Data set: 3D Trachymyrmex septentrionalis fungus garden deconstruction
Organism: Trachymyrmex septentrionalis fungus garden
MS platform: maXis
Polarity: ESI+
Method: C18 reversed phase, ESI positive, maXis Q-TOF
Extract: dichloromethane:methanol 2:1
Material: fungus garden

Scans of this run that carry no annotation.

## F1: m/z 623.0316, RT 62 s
204.974 4
287.948 4
289.945 7
290.927 4
291.940 4
311.948 4
331.954 12
333.950 4
351.961 8
353.954 5
373.965 4
393.970 21
413.979 13
415.971 13
455.987 18
457.985 6
475.995 19
477.989 36
478.988 4
540.006 97
541.009 12
558.017 32
623.031 100

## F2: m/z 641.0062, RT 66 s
120.080 5
192.068 4
236.062 5
246.085 5
256.094 5
256.131 4
298.186 4
310.188 5
335.194 4
335.360 5
343.115 6
352.872 4
376.992 8
382.178 4
430.152 7
476.006 4
490.151 5
522.028 5
536.141 5
540.009 6
540.151 4
562.010 5
568.855 5
602.026 100
603.022 5
623.055 5
637.976 5
641.002 9

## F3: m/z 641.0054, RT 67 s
143.126 5
175.054 5
198.038 7
213.121 5
240.924 8
312.049 5
348.156 6
351.964 8
363.134 5
375.205 5
518.014 7
519.984 6
532.057 8
537.100 7
582.018 8
602.020 100
603.016 18
622.048 5

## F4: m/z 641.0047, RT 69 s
244.975 4
247.128 5
321.015 5
342.143 5
350.184 5
361.094 5
366.157 6
374.153 5
424.131 5
424.167 7
455.985 4
461.106 6
472.092 5
476.103 6
500.007 5
526.149 4
530.429 4
542.177 5
562.022 5
582.025 8
590.217 5
602.018 100
603.024 15
619.959 5
629.661 4
631.535 4
640.998 13

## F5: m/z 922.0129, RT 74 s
120.993 8
243.024 6
246.068 5
303.153 6
309.146 6
411.899 5
444.112 6
502.835 5
526.462 6
552.896 6
591.918 6
622.038 12
623.038 7
643.273 6
644.010 10
658.071 6
922.016 100

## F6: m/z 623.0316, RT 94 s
125.993 4
269.938 4
287.948 4
289.943 7
291.940 5
329.957 4
331.953 10
333.948 3
351.960 9
352.945 3
353.955 5
373.965 4
393.970 21
395.967 5
413.977 15
415.972 14
455.988 19
457.983 6
475.993 23
477.989 37
478.986 5
540.006 100
541.008 11
558.016 31
559.018 4
623.032 85

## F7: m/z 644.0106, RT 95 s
134.055 7
157.105 8
205.997 8
231.913 5
252.931 7
285.947 6
286.932 5
310.994 6
334.049 7
358.062 6
361.109 6
365.192 6
368.898 6
369.162 6
391.164 6
474.018 7
475.998 6
489.237 6
518.021 14
522.005 8
538.016 9
539.999 9
562.008 5
582.019 10
594.215 6
600.985 6
601.916 5
602.025 75
603.035 27
604.029 5
619.970 14
637.988 14
639.932 6
639.972 8
642.117 5
644.012 100

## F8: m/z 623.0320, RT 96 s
204.975 4
269.939 5
287.950 4
289.943 7
290.929 4
291.941 4
309.953 4
329.959 4
331.953 13
333.948 3
351.961 9
353.954 5
373.964 5
391.974 3
393.971 23
395.966 5
413.976 15
415.972 13
455.987 19
457.984 6
475.993 23
477.988 39
478.988 5
540.005 100
541.010 11
558.016 36
559.018 3
623.032 90

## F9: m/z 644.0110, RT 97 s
109.008 6
127.041 5
133.051 5
187.107 5
206.975 5
246.985 6
247.932 9
261.956 6
279.121 5
282.113 6
287.951 5
290.989 7
307.987 6
344.853 5
348.130 5
393.960 5
406.054 4
447.162 5
477.994 6
479.992 6
500.046 6
502.224 4
514.265 4
518.001 13
540.028 6
582.026 10
602.026 61
603.029 8
604.041 6
615.972 5
617.965 12
621.996 5
622.039 5
639.960 6
640.727 4
644.010 100

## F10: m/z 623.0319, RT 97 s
287.947 4
289.943 5
290.929 4
291.939 4
331.953 10
351.959 8
353.955 5
393.971 20
395.968 5
413.976 14
415.972 14
455.987 19
457.983 7
475.993 21
477.989 35
478.988 4
540.006 100
541.011 12
558.015 33
623.031 94

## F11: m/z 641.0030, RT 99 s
144.004 5
168.003 5
177.002 5
194.085 6
213.127 6
249.108 6
286.937 5
292.942 5
297.164 5
329.970 5
456.005 8
458.987 5
477.034 5
477.996 6
482.129 6
488.808 5
491.120 5
527.177 6
542.005 5
561.997 7
581.947 5
602.028 100
603.030 20
604.043 7
620.943 5
622.022 5
622.221 5
624.015 5

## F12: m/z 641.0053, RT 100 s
133.102 4
243.088 5
275.114 4
282.966 5
284.832 5
330.086 4
378.156 4
397.946 5
411.186 4
455.996 5
495.810 4
517.997 10
521.214 4
562.011 8
582.035 4
586.227 4
602.022 100
603.027 16
604.042 4
622.034 5
637.976 9

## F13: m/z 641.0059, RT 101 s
216.083 4
229.144 5
248.986 4
250.084 4
299.974 4
303.099 4
329.069 4
424.043 4
424.216 4
447.142 4
502.319 4
518.000 8
520.023 7
540.010 7
554.243 4
582.015 4
602.025 100
603.034 15
636.953 4
637.924 4
639.300 4
641.014 17

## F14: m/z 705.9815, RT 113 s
208.071 6
212.103 5
292.917 6
345.996 8
352.014 5
397.137 7
398.063 6
407.940 6
456.840 7
477.997 6
493.944 6
528.049 7
555.953 6
582.003 10
602.034 30
608.050 7
616.064 5
622.027 19
644.014 100
644.087 6
645.008 15
666.233 6
677.969 6
685.950 6
686.024 6
703.981 9
705.985 37

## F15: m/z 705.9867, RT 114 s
186.080 5
234.030 4
393.965 4
466.023 5
519.969 4
582.013 8
602.030 26
603.044 7
622.030 8
644.012 100
645.023 16
685.984 15
705.982 44

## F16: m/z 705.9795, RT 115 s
213.115 5
240.968 6
254.166 5
406.194 5
443.176 6
520.571 6
528.560 6
537.953 5
581.960 13
582.020 11
602.030 49
644.010 100
645.016 15
646.026 7
657.972 6
685.960 9
687.339 6
705.985 43

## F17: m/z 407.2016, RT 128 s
102.054 9
110.072 7
115.043 7
120.083 12
130.089 14
131.054 7
133.051 94
134.058 8
136.076 17
162.049 5
176.077 7
178.055 6
185.126 5
190.095 7
205.105 5
213.117 6
216.123 7
217.073 6
218.996 5
219.764 6
229.044 5
229.145 5
229.170 5
233.167 6
243.140 5
244.114 30
248.114 16
250.090 9
260.118 5
262.129 100
263.126 9
293.108 6
311.105 6
352.904 5
371.218 7
381.195 7

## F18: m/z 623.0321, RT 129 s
125.993 4
269.936 4
287.948 4
289.944 7
290.928 4
291.940 4
311.947 4
329.956 4
331.954 12
333.949 4
351.960 9
353.955 4
373.964 5
391.974 3
393.970 22
395.967 5
413.976 16
415.973 14
455.987 21
457.985 6
475.994 23
477.988 38
478.986 5
540.006 100
541.007 11
558.017 34
559.020 4
623.031 95

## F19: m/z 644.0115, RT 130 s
186.128 6
202.032 6
227.185 6
237.127 6
245.116 8
269.936 8
302.081 6
307.056 6
308.978 8
314.146 6
315.203 7
320.087 6
351.098 7
371.970 7
390.109 7
394.201 6
394.968 6
405.115 6
436.003 12
453.134 6
455.990 7
475.989 6
518.008 12
519.008 6
540.019 10
542.019 8
580.001 6
581.996 8
582.030 13
583.021 6
589.586 6
602.033 58
603.013 8
617.963 7
638.995 7
644.010 100

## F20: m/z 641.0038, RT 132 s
103.007 4
222.101 4
226.925 4
256.059 5
264.092 4
265.089 4
278.128 5
317.106 4
336.953 4
337.197 8
349.169 4
353.200 6
371.972 5
373.214 4
375.024 5
384.187 5
402.188 6
436.300 4
439.148 4
457.991 4
477.991 5
498.609 5
520.019 8
539.988 5
541.025 4
542.161 5
550.264 4
562.016 4
567.225 5
601.952 7
602.026 100
603.014 9
603.057 6
604.025 5
638.974 4
641.003 13

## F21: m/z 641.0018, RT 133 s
140.064 4
191.134 4
232.091 5
239.112 4
241.005 6
242.084 5
247.193 4
276.069 4
313.127 6
319.999 4
333.951 4
367.118 5
395.976 4
418.756 4
505.900 4
518.017 5
536.250 5
582.172 5
602.021 100
603.031 4
622.025 6
640.996 8

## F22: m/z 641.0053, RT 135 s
177.085 5
180.067 9
183.110 5
217.108 7
234.097 5
235.110 7
246.118 6
262.063 5
264.052 5
301.060 5
313.081 5
338.114 5
391.201 5
392.991 5
433.990 5
459.138 5
459.205 6
489.789 7
517.999 5
538.014 6
539.344 6
540.026 5
579.260 6
582.008 9
602.025 100
602.971 5
603.028 18
607.213 6
622.039 5
623.224 5
637.971 9
638.301 6
641.006 22

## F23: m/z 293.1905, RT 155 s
99.047 1
101.024 2
102.093 26
109.069 1
110.074 2
120.082 1
121.079 1
123.118 20
124.122 3
127.033 2
128.108 2
129.104 3
136.075 4
143.115 1
144.065 2
145.049 18
162.076 5
165.105 1
179.087 1
184.092 1
184.166 1
187.104 1
193.137 7
195.085 1
197.128 2
197.164 2
200.089 2
201.123 2
202.107 100
203.112 4
204.114 2
226.092 1
228.124 4
239.158 1
284.183 1

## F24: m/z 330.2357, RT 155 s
95.068 4
110.072 16
116.107 11
119.052 14
120.082 9
126.057 3
132.084 4
134.994 3
136.077 100
137.078 5
138.069 3
139.089 4
142.125 7
144.100 3
146.125 4
156.094 3
159.086 3
159.120 3
166.062 6
166.091 5
173.132 5
175.089 3
180.064 3
180.099 3
183.152 3
185.166 12
196.101 4
197.134 3
201.124 3
211.079 3
214.139 3
218.052 3
229.150 3
238.127 3
241.089 4
267.046 4

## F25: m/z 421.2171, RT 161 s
98.098 8
103.036 2
110.073 2
115.040 4
116.073 2
129.097 2
133.051 100
134.055 3
141.103 4
144.103 20
145.109 3
161.044 3
187.105 4
202.069 1
209.126 3
216.120 2
220.093 4
230.136 2
231.113 2
240.125 5
243.172 7
244.115 2
245.121 1
258.132 20
259.136 1
262.129 20
263.131 2
264.113 2
265.125 2
276.145 89
277.149 14
278.147 3
305.163 2
323.136 2
363.162 10
421.219 2

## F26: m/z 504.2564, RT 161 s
116.072 7
120.083 3
133.051 29
135.067 3
136.075 5
141.103 5
144.077 3
146.090 2
157.135 3
159.099 3
171.071 5
173.095 3
182.128 3
185.103 3
190.072 2
192.071 3
193.102 3
199.072 3
200.056 3
201.124 6
204.064 4
213.124 4
215.123 3
228.114 3
229.082 3
233.094 3
243.139 8
244.120 5
246.097 3
248.115 12
252.120 3
262.129 100
263.134 11
311.150 3
361.083 3
361.192 7

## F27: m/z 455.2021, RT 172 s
110.072 4
115.041 6
124.086 3
128.072 4
129.101 7
130.089 6
132.083 9
133.050 72
136.079 8
144.104 10
155.085 4
158.117 5
159.078 3
166.062 4
178.083 7
180.067 3
183.115 3
185.098 3
186.107 4
192.070 4
206.078 4
216.125 7
239.091 14
244.119 25
245.120 4
260.197 4
262.127 100
263.128 9
267.074 3
277.154 3
287.096 3
310.121 6
311.136 4
394.214 5
452.219 7
453.222 5

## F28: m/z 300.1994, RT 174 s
99.044 3
102.093 46
103.098 4
115.038 6
120.080 2
123.118 46
124.121 6
128.109 5
132.105 2
140.148 2
143.120 13
144.066 3
145.050 15
146.055 2
159.065 18
162.077 2
171.113 3
176.092 4
177.094 1
184.170 4
189.122 5
193.141 10
202.108 100
203.112 10
204.109 2
216.124 66
217.127 9
228.123 5
239.090 4
242.141 3
245.116 1
245.155 2
284.189 4
287.159 1
298.192 2
300.200 2

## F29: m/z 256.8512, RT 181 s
95.084 4
99.045 4
102.093 84
103.097 9
117.055 3
121.091 4
123.095 5
123.119 29
127.022 5
127.043 4
128.108 8
130.071 6
140.147 4
142.083 3
145.050 21
156.103 4
162.077 4
163.090 3
175.157 3
184.165 3
191.064 3
195.136 3
200.080 5
201.117 5
202.109 100
203.108 6
208.132 3
211.103 4
223.159 6
227.139 5
228.077 3
228.095 3
228.120 4
229.125 4
239.199 3
243.118 4

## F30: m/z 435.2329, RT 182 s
98.099 12
99.043 1
101.029 1
102.092 2
115.038 2
120.083 3
129.104 1
133.050 100
134.055 8
143.121 1
144.103 14
145.051 2
146.057 1
155.119 2
161.047 5
165.020 2
173.133 1
186.080 1
201.121 2
202.105 6
203.106 1
211.179 2
215.136 1
216.118 1
230.144 2
240.126 3
257.186 3
258.095 1
258.134 18
259.135 4
266.081 15
267.090 5
276.144 96
277.148 10
278.150 2
312.085 1

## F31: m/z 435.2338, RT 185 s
98.097 6
102.092 4
110.073 2
115.039 2
120.082 3
121.088 1
133.051 95
134.054 5
144.102 14
145.103 1
154.087 1
155.122 2
156.101 2
161.044 4
169.103 1
173.134 1
190.069 2
202.108 5
203.111 2
216.120 2
230.139 2
234.111 2
236.069 1
240.120 2
244.094 1
245.143 2
257.189 6
258.135 28
259.140 4
276.145 100
277.148 13
278.149 4
284.186 1
285.181 1
326.135 1
433.272 1

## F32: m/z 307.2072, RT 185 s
99.046 5
103.053 5
105.035 4
110.073 5
115.039 7
116.071 4
116.109 55
117.111 5
120.080 10
123.118 50
129.103 5
130.068 4
134.062 3
142.121 9
145.051 15
159.066 23
162.079 3
174.093 4
175.123 4
187.112 6
190.050 4
198.187 4
200.145 11
201.123 10
202.108 100
203.110 18
204.124 3
206.119 5
216.124 69
217.124 8
228.125 9
229.082 3
242.147 3
245.157 4
253.166 6
288.209 4

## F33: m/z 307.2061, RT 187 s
102.094 8
116.075 5
116.107 28
123.119 45
129.103 4
136.076 4
142.127 18
145.051 19
156.097 7
158.115 9
159.066 53
169.127 4
173.087 6
185.099 9
196.174 4
198.189 5
200.147 9
201.124 18
202.108 100
203.115 11
204.114 7
209.073 4
216.123 77
217.122 6
227.138 4
228.124 9
230.097 9
242.129 4
245.148 6
246.137 7
269.176 4
278.114 4
281.115 4
284.187 10
285.070 5
298.203 6

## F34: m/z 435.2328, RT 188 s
98.099 7
102.092 1
115.041 4
120.081 2
129.102 1
133.050 100
134.056 3
144.103 16
145.049 1
146.083 1
155.117 3
159.091 1
161.046 4
183.184 1
188.092 1
190.070 1
201.124 3
202.074 1
202.110 5
203.106 1
216.124 2
230.140 5
240.124 3
245.152 2
257.184 5
258.134 24
259.135 4
276.144 81
277.146 9
278.152 1
435.235 2

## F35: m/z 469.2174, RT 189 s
98.016 2
98.101 8
114.099 2
115.043 4
116.071 3
120.083 6
133.021 4
133.051 100
134.052 3
136.076 3
144.102 10
145.106 2
158.120 3
159.092 3
161.042 3
178.091 2
180.104 2
185.099 2
197.134 3
199.101 2
214.158 4
215.141 4
230.136 3
240.122 4
241.125 2
242.147 2
258.133 17
259.134 2
268.104 2
276.144 78
277.149 9
285.159 2
291.168 3
383.129 3
396.169 2
430.110 2

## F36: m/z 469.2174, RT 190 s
98.097 5
105.058 1
110.070 3
115.040 4
116.071 2
120.083 3
129.105 2
132.083 4
133.051 100
134.054 7
136.078 2
144.102 8
161.045 4
178.083 3
183.110 1
186.108 1
190.069 2
197.128 3
213.125 2
214.156 2
215.107 1
215.139 2
230.136 5
235.103 1
240.126 2
242.150 3
258.134 19
259.134 5
260.143 1
269.066 1
271.156 1
276.145 84
277.149 10
278.153 1
291.175 3

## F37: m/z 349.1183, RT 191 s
98.026 1
103.056 1
115.041 1
120.083 10
123.115 2
129.102 1
132.082 3
133.048 2
145.050 2
149.044 2
159.066 2
159.087 1
170.056 2
184.073 1
185.101 1
186.112 1
188.073 4
191.121 2
202.109 8
212.071 6
213.085 2
216.122 2
223.056 1
230.083 1
239.080 2
240.065 79
241.071 29
242.072 2
243.085 1
256.082 2
271.080 1
287.075 1
289.098 1
307.109 1
321.126 4
349.118 100

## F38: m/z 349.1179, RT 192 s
110.074 3
116.071 1
120.083 5
123.046 1
123.082 1
126.027 1
145.054 1
149.047 1
156.079 1
156.102 1
157.138 1
159.065 1
170.062 2
172.078 2
178.054 1
184.074 1
188.070 1
199.067 1
201.125 2
202.109 5
212.072 8
213.079 3
216.123 1
223.067 2
228.066 1
233.145 1
240.066 81
241.072 29
242.075 4
255.146 1
256.084 1
267.069 1
289.096 1
304.090 1
321.122 2
349.118 100

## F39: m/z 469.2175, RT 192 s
98.100 8
103.044 3
116.074 3
119.053 2
120.081 5
132.082 4
133.051 92
134.052 4
137.081 2
144.102 16
145.109 3
161.044 4
170.057 3
183.117 3
188.072 2
189.106 6
190.069 2
196.145 4
199.077 3
202.051 2
214.158 6
216.124 3
230.142 5
235.111 3
240.122 3
242.149 3
243.132 4
258.135 34
259.138 3
262.128 2
276.088 2
276.144 100
277.149 5
291.172 3
295.156 2
466.246 3

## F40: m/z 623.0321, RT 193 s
269.937 4
287.947 4
289.943 8
290.929 4
291.939 4
311.948 4
329.958 3
331.953 12
333.950 4
351.960 8
353.955 6
373.963 4
391.976 4
393.970 25
395.967 4
413.976 13
415.971 14
455.986 22
457.983 7
475.993 23
477.988 41
478.988 5
540.006 100
541.007 12
558.016 36
559.020 4
623.032 93
